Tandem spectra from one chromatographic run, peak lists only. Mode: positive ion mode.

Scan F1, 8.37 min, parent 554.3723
(184.0698 2)|(299.1908 3)|(554.3714 100)

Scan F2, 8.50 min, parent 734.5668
(184.0740 100)|(185.0781 5)|(349.2096 11)|(379.2918 7)|(380.2809 6)|(734.5674 11)

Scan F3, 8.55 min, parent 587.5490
(325.2093 5)|(583.8963 5)|(584.3932 9)|(587.5479 100)

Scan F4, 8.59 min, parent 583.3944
(583.3928 100)|(583.8941 76)

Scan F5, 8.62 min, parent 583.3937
(583.3930 100)

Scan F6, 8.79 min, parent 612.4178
(612.4158 100)

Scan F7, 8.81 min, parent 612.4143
(612.4161 100)

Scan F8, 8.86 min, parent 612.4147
(612.4147 100)

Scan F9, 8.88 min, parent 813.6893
(125.0042 2)|(146.9815 14)|(184.0733 100)|(185.0751 5)|(207.9987 14)|(604.5508 2)|(605.5506 6)|(626.5255 2)|(627.5283 5)|(751.5220 5)|(752.5243 4)|(757.5173 4)|(758.5180 3)|(759.5291 3)|(809.5808 3)|(810.5995 9)|(811.5966 4)|(813.6844 3)

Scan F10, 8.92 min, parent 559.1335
(559.1332 100)|(559.4168 3)

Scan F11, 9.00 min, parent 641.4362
(641.4372 100)

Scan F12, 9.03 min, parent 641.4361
(641.3387 1)|(641.4361 100)

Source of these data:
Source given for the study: food metagenome
MS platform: maXis
Preparation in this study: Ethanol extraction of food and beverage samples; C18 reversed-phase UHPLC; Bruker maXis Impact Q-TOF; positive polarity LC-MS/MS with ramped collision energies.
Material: food and beverage
Method: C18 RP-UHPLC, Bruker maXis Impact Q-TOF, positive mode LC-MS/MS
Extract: ethanol
Title: Global Foodomics dataset 3500
Tags: food
